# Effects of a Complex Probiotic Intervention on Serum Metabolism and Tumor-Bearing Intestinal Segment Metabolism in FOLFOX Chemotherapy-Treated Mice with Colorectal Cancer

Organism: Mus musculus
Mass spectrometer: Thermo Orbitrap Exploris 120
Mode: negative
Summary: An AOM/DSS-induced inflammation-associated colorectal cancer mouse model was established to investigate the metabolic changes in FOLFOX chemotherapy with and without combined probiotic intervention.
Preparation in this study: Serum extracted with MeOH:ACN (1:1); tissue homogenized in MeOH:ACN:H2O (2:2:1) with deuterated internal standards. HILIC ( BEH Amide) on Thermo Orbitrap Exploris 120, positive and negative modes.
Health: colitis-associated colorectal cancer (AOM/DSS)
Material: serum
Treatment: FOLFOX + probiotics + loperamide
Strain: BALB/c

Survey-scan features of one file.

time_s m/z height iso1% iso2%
126 144.066 1.2e6 - -
126 291.056 8.1e5 - -
126 377.195 7.1e5 - -
126 295.190 5.0e5 - -
126 114.024 4.3e5 - -
126 201.801 3.9e5 - -
126 297.206 3.6e5 - -
126 448.179 3.2e5 - -
126 396.075 2.9e5 - -
126 288.985 2.6e5 - -
126 235.973 2.1e5 - -
126 791.589 2.1e5 - -
126 148.979 1.8e5 - -
126 162.956 1.8e5 - -
126 129.055 1.7e5 - -
127 115.020 1.4e6 - -
127 397.071 7.7e5 - -
127 190.051 6.6e5 - -
127 255.821 3.5e5 - -
127 263.058 2.9e5 - -
127 846.583 2.4e5 - -
127 119.947 2.4e5 - -
127 618.339 1.0e6 - -
127 330.202 6.6e5 - -
127 277.023 3.9e5 - -
127 621.314 2.5e5 - -
128 146.965 1.6e6 - -
128 295.129 1.2e6 - -
128 540.271 1.2e6 - -
128 273.170 6.0e5 - -
128 285.206 4.5e5 - -
128 269.978 1.1e5 - -
129 628.381 1.6e6 31 -
129 574.326 3.0e5 - -
129 217.052 1.6e5 - -
129 233.154 1.2e5 - -
129 307.263 6.8e4 - -
129 249.078 1.2e6 9 -
129 601.346 3.5e5 48 -
129 247.013 3.2e5 - -
129 248.081 2.8e5 - -
129 583.379 1.9e5 - -
129 816.573 1.8e5 - -
129 275.057 1.8e5 - -
129 241.092 1.5e5 - -
129 281.175 1.4e5 - -
129 581.363 1.2e5 - -
129 213.016 1.0e5 - -
129 723.495 5.0e4 - -
130 516.271 1.2e6 31 -
130 151.061 5.3e5 - -
130 222.076 3.8e5 - -
130 624.350 3.7e5 29 -
130 187.001 2.2e5 - -
130 619.456 1.8e5 42 -
130 568.361 1.6e5 - -
130 131.071 1.6e5 - -
130 187.059 1.5e5 - -
130 254.220 1.3e5 - -
130 112.051 1.3e5 - -
130 121.029 1.2e5 - -
130 223.081 1.2e5 - -
130 269.054 1.1e5 - -
130 162.982 1.0e5 - -
130 597.312 8.3e4 - -
130 319.227 6.8e4 - -
130 205.159 6.4e4 - -
130 127.897 6.1e4 - -
130 671.464 5.3e4 - -
130 221.800 5.1e4 - -
130 135.031 4.4e4 - -
131 155.009 1.2e6 - -
131 594.339 8.4e5 33 -
131 111.020 7.0e5 - -
131 239.986 4.6e5 - -
131 296.072 3.1e5 - -
131 136.891 1.5e5 - -
131 311.185 9.8e4 - -
131 122.024 7.7e4 - -
131 247.062 7.5e4 - -
131 171.102 7.5e4 - -
131 199.170 6.4e4 - -
131 88.004 5.9e4 - -
131 135.920 4.9e4 - -
131 177.956 4.4e4 - -
131 239.201 4.1e4 - -
131 200.060 1.9e6 - -
131 283.190 1.1e6 19 -
131 216.980 5.4e5 - -
131 445.076 4.6e5 25 -
131 600.350 4.3e5 - -
131 215.053 3.6e5 12 -
131 109.040 2.7e5 - -
131 185.043 1.8e5 - -
131 231.027 1.7e5 - -
131 105.044 1.6e5 - -
131 158.060 1.4e5 - -
131 546.295 1.2e5 - -
131 160.061 9.7e4 - -
131 443.255 8.5e4 - -
131 635.282 6.5e4 - -
131 415.305 6.0e4 - -
131 157.123 5.6e4 - -
131 311.222 5.4e4 - -
131 208.985 5.0e4 - -
131 290.068 4.2e4 - -
132 570.339 1.7e6 26 5
132 147.066 4.0e5 - -
132 156.990 3.5e5 - -
132 245.083 3.0e5 - -
132 231.067 1.9e5 - -
132 241.118 1.9e5 - -
132 227.201 1.8e5 - -
132 596.354 1.8e5 - -
132 844.604 1.5e5 - -
132 573.314 1.4e5 - -
132 133.050 1.0e5 - -
132 117.055 1.0e5 - -
132 144.045 6.3e4 - -
132 840.573 4.9e4 - -
132 79.957 4.7e4 - -
132 153.992 4.4e4 - -
133 189.040 1.2e6 - -
133 255.159 1.0e6 16 -
133 496.303 9.8e5 39 11
133 287.057 4.0e5 - -
133 433.113 1.1e5 - -
133 116.928 6.6e4 - -
133 243.967 6.4e4 - -
133 249.987 4.7e4 - -
133 167.061 3.6e4 - -
133 246.991 1.1e6 - -
133 187.049 5.2e5 - -
133 257.175 2.2e5 - -
133 277.110 1.5e5 - -
133 556.324 1.5e5 - -
133 415.196 1.3e5 - -
133 225.926 1.1e5 - -
133 173.025 7.7e4 - -
133 157.011 7.6e4 - -
133 223.797 6.9e4 - -
133 143.107 4.7e4 - -
133 246.096 3.1e4 - -
134 302.054 5.8e5 - -
134 165.076 2.1e5 - -
134 202.987 1.8e5 - -
134 564.329 8.4e4 - -
134 232.997 6.2e4 - -
134 167.836 4.0e4 - -
134 199.133 3.9e4 - -
134 100.022 3.5e4 - -
134 223.133 3.1e4 - -
134 147.962 2.6e4 - -
135 115.020 5.1e5 - -
135 263.093 2.6e5 - -
135 127.001 1.8e5 - -
135 540.329 1.2e5 - -
135 253.030 5.5e4 - -
135 604.287 4.8e4 - -
135 245.894 3.5e4 - -
135 209.154 3.0e4 - -
136 215.072 1.6e6 - -
136 214.076 3.6e5 - -
136 431.097 1.7e5 - -
136 284.124 1.1e5 - -
136 121.944 7.9e4 - -
136 387.238 7.6e4 - -
136 830.589 4.0e4 - -
136 74.033 3.4e4 - -
136 171.946 3.0e4 - -
136 242.077 1.3e6 11 -
136 299.076 2.2e5 - -
136 153.030 1.5e5 - -
136 288.083 1.5e5 - -
136 344.013 1.3e5 - -
136 188.092 1.1e5 - -
136 301.020 1.0e5 - -
136 278.054 1.0e5 - -
136 158.118 1.0e5 - -
136 332.109 9.3e4 - -
136 189.113 8.5e4 - -
136 302.098 7.8e4 - -
136 386.093 7.3e4 - -
136 225.185 5.3e4 - -
136 207.050 4.3e4 - -
136 619.287 4.3e4 - -
136 305.073 4.1e4 - -
136 569.364 4.0e4 - -
136 285.170 3.8e4 - -
136 669.084 3.4e4 - -
136 327.253 3.2e4 - -
136 857.674 3.1e4 - -
136 92.025 2.6e4 - -
136 254.006 2.5e4 - -
137 306.057 1.2e6 8 -
137 269.066 7.9e5 14 -
137 328.039 5.7e5 11 -
137 253.144 2.0e5 19 -
137 367.083 8.1e4 - -
137 183.041 7.7e4 - -
